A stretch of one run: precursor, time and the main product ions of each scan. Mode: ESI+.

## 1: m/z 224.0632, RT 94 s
51.1859, 130 | 53.3384, 117 | 60.0341, 118 | 80.5072, 114 | 87.7986, 119 | 173.5253, 999 | 209.0133, 288

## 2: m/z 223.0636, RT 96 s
86.1229, 258 | 91.0582, 290 | 162.9496, 287 | 209.0126, 999

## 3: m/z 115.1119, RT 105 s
81.0008, 63 | 90.9484, 158 | 91.0576, 999 | 95.0167, 171 | 96.9960, 181 | 108.9591, 64

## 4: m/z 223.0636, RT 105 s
102.9164, 156 | 105.9952, 161 | 163.8500, 152 | 176.0519, 166 | 182.9110, 213 | 196.0638, 154 | 209.0134, 999

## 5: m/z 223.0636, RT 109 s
83.0630, 185 | 104.9773, 193 | 137.9385, 199 | 209.0139, 999

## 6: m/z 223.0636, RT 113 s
59.3589, 167 | 80.8374, 158 | 82.8060, 161 | 84.3707, 161 | 106.4789, 172 | 135.5566, 164 | 139.8196, 172 | 151.8234, 170 | 173.5200, 999 | 173.5292, 320

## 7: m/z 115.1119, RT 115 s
81.0008, 91 | 90.9485, 217 | 91.0582, 999 | 93.0376, 68 | 95.0164, 92 | 96.9960, 182 | 97.0655, 49 | 108.9589, 78

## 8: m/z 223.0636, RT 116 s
51.9456, 806 | 51.9756, 892 | 66.8996, 999 | 69.0272, 817 | 70.9062, 812

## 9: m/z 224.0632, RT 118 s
51.8376, 142 | 56.7404, 138 | 61.2955, 142 | 64.1405, 162 | 80.9865, 162 | 91.8409, 137 | 99.3591, 137 | 155.9765, 181 | 173.5194, 999 | 209.0135, 599

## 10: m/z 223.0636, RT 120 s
53.0256, 188 | 93.9312, 250 | 94.9839, 216 | 98.0003, 231 | 138.1157, 228 | 209.0133, 999 | 220.2413, 215

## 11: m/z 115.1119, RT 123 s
68.0518, 51 | 81.0009, 194 | 90.9485, 255 | 91.0576, 999 | 93.0371, 45 | 95.0166, 87 | 96.9959, 72 | 108.9592, 67

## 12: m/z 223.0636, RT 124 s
66.9467, 183 | 83.0037, 190 | 119.0858, 261 | 154.8841, 213 | 188.8844, 238 | 192.9652, 254 | 209.0134, 999

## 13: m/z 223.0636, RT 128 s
50.8322, 94 | 62.3314, 119 | 67.8699, 99 | 72.4070, 100 | 88.6543, 96 | 134.2222, 107 | 141.5909, 100 | 173.5207, 999 | 209.0116, 722 | 221.2903, 99

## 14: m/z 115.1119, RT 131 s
81.0008, 92 | 90.9483, 103 | 91.0576, 999 | 92.9250, 49 | 93.0375, 61 | 95.0164, 84 | 96.9960, 188 | 107.8948, 52

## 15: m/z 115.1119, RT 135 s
77.1056, 39 | 80.9362, 38 | 81.0007, 73 | 90.9485, 205 | 91.0576, 999 | 92.0577, 75 | 92.0615, 44 | 95.0165, 76 | 96.9960, 209 | 108.9591, 53

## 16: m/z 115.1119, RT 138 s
81.0008, 70 | 90.9484, 182 | 91.0576, 999 | 92.0575, 43 | 95.0164, 82 | 96.9959, 196

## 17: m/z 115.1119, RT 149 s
81.0009, 53 | 87.9352, 32 | 90.9484, 129 | 91.0576, 999 | 93.0374, 48 | 95.0166, 50 | 96.9960, 145 | 108.9591, 54

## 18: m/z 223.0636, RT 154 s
50.0698, 139 | 77.0787, 139 | 128.9649, 156 | 209.0117, 999

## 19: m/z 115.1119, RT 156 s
81.0008, 112 | 90.9483, 145 | 91.0582, 999 | 95.0166, 73 | 96.9960, 192 | 108.9590, 61

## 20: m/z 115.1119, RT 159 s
74.0803, 38 | 81.0008, 64 | 83.0498, 45 | 90.9485, 162 | 91.0582, 999 | 92.0574, 42 | 95.0164, 85 | 96.9960, 178 | 108.9590, 54

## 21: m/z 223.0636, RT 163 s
54.8205, 153 | 57.5467, 183 | 59.4218, 149 | 63.1172, 173 | 65.5474, 153 | 106.2732, 156 | 114.7078, 162 | 172.6161, 153 | 173.5220, 999 | 209.0128, 577

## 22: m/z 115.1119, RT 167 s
64.0655, 37 | 79.0216, 50 | 81.0009, 83 | 90.9485, 217 | 91.0582, 999 | 92.0617, 46 | 93.0372, 60 | 95.0166, 100 | 96.9960, 238

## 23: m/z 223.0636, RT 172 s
62.0800, 144 | 110.9056, 150 | 130.9737, 124 | 155.1338, 152 | 178.0945, 131 | 187.9630, 149 | 209.0121, 999

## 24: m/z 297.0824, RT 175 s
171.7975, 65 | 225.0446, 109 | 266.9999, 426 | 269.2257, 74 | 283.0308, 999

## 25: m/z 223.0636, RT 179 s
80.5050, 140 | 83.4851, 122 | 85.5331, 144 | 95.1883, 135 | 107.5178, 140 | 119.1954, 125 | 173.5214, 999 | 209.0132, 583

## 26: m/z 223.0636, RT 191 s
62.0403, 201 | 175.0318, 202 | 196.8271, 234 | 200.0568, 192 | 203.9695, 185 | 209.0135, 999

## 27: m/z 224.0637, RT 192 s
57.9254, 403 | 60.0600, 445 | 64.0693, 404 | 123.0111, 432 | 209.0131, 999

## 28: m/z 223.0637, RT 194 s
54.8938, 167 | 76.9309, 143 | 86.9970, 149 | 91.0580, 167 | 175.7894, 177 | 209.0132, 999 | 217.1171, 149

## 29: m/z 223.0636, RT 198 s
63.0806, 208 | 64.0327, 178 | 67.9907, 200 | 74.9144, 186 | 76.9389, 219 | 81.9214, 188 | 175.1701, 200 | 192.9656, 192 | 209.0132, 999

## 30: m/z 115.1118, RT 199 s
81.0008, 57 | 88.9089, 37 | 90.9485, 230 | 91.0582, 999 | 92.0578, 56 | 95.0166, 92 | 96.9959, 188 | 108.9592, 65

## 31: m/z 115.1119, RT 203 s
62.9821, 52 | 81.0007, 93 | 90.9484, 188 | 91.0576, 999 | 92.0577, 76 | 95.0164, 103 | 96.9956, 179

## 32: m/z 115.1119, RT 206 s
59.9661, 58 | 81.0009, 82 | 84.9552, 56 | 90.9484, 253 | 91.0576, 999 | 93.0372, 81 | 95.0165, 122 | 96.9960, 227 | 105.0742, 65 | 108.9591, 75

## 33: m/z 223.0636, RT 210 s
55.1774, 149 | 56.5673, 160 | 72.9255, 168 | 98.7873, 193 | 99.9096, 191 | 120.4841, 157 | 133.2215, 206 | 150.8016, 162 | 173.5247, 999 | 209.0130, 361

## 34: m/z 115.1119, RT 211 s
73.0870, 60 | 90.9483, 92 | 91.0576, 999 | 95.0166, 112 | 96.9960, 224

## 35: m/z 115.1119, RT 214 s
81.0009, 90 | 90.9483, 124 | 91.0582, 999 | 92.0394, 66 | 96.9960, 105

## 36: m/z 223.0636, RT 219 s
71.4410, 174 | 79.6223, 174 | 84.2268, 187 | 94.2463, 168 | 124.2347, 187 | 142.8047, 172 | 157.5171, 203 | 172.3958, 172 | 173.5247, 999 | 182.2937, 171

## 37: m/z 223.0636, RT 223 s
50.9097, 210 | 55.9079, 205 | 71.9619, 199 | 144.9577, 191 | 155.0275, 206 | 161.8342, 211 | 209.0132, 999

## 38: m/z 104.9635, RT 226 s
86.9934, 126 | 90.9485, 41 | 91.0582, 999 | 95.0165, 40 | 95.0500, 142

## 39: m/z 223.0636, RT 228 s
50.9121, 184 | 90.0011, 174 | 206.0726, 206 | 209.0133, 999

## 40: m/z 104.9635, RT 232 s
75.0820, 38 | 86.9934, 58 | 91.0582, 999 | 93.0371, 55 | 95.0499, 160 | 103.0547, 43

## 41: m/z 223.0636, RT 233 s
60.9362, 413 | 154.0075, 460 | 190.1918, 475 | 209.0131, 999

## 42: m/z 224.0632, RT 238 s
80.9023, 658 | 106.0783, 595 | 167.0193, 601 | 173.0770, 548 | 209.0132, 999

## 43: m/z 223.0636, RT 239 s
66.9200, 514 | 79.8801, 392 | 116.1288, 524 | 157.1833, 444 | 209.0130, 999

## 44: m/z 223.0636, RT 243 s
62.9282, 587 | 75.9320, 587 | 111.9055, 666 | 177.9346, 742 | 209.0131, 999 | 218.0647, 702

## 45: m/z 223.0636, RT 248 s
61.3086, 177 | 67.3821, 176 | 87.4602, 180 | 104.9638, 158 | 114.1893, 140 | 116.2575, 171 | 118.4453, 154 | 119.5955, 171 | 173.5226, 999 | 209.0129, 546

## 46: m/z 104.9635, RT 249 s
81.0005, 155 | 90.9485, 134 | 91.0582, 999 | 93.0373, 45 | 95.0162, 205 | 95.0497, 41 | 96.9956, 173

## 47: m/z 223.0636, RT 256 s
75.0417, 648 | 77.9076, 584 | 113.1253, 625 | 173.1417, 591 | 209.0126, 999

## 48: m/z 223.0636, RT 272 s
82.0592, 665 | 174.2229, 675 | 202.8496, 758 | 209.0132, 999

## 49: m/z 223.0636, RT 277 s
87.8937, 626 | 105.9877, 667 | 145.0793, 556 | 171.0765, 630 | 177.9490, 578 | 209.0128, 999

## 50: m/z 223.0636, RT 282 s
51.0444, 451 | 92.9073, 516 | 121.9245, 482 | 130.0868, 455 | 171.0114, 574 | 209.0131, 999

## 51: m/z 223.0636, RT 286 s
58.8056, 214 | 70.4517, 190 | 75.6594, 181 | 80.8229, 183 | 88.4471, 206 | 94.2560, 200 | 102.3020, 204 | 110.8659, 191 | 173.5216, 999 | 177.0789, 217

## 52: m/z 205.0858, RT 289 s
114.9727, 60 | 117.0580, 72 | 132.0810, 572 | 142.0663, 97 | 160.0758, 999 | 161.0807, 96

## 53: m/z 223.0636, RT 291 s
57.3758, 166 | 63.2077, 143 | 66.0392, 184 | 81.3442, 156 | 85.9622, 183 | 98.1275, 205 | 162.3930, 180 | 173.5222, 999 | 205.6893, 156

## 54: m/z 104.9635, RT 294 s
81.0010, 151 | 90.9483, 39 | 91.0582, 999 | 93.0374, 109 | 95.0167, 148 | 95.0498, 49 | 96.9954, 172

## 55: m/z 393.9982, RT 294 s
137.0235, 999 | 138.0277, 58 | 208.9533, 261 | 229.0038, 61 | 298.9660, 58 | 299.9716, 336 | 317.9820, 178 | 325.9513, 109 | 326.9584, 78 | 343.9617, 165

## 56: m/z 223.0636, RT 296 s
53.9157, 804 | 130.1289, 977 | 157.9333, 997 | 167.0611, 990 | 174.1664, 999 | 204.9031, 926

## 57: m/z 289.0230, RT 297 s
78.0255, 55 | 137.0242, 203 | 210.9924, 186 | 229.0021, 999 | 231.2075, 49 | 239.1813, 59 | 247.0141, 227 | 254.1556, 54

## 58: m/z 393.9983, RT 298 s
137.0235, 999 | 208.9534, 265 | 215.9879, 43 | 226.9641, 40 | 229.0031, 45 | 298.9654, 56 | 299.9717, 306 | 317.9849, 112 | 325.9530, 47 | 343.9609, 184

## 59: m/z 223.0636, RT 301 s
58.8907, 773 | 99.8837, 783 | 149.0244, 999 | 149.0408, 822 | 188.2364, 846 | 197.8785, 829 | 209.9841, 953

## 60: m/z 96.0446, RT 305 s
78.0346, 20 | 96.0455, 999

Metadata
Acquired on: Thermo Fusion
Material: metabolite standards
Run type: standard
Study: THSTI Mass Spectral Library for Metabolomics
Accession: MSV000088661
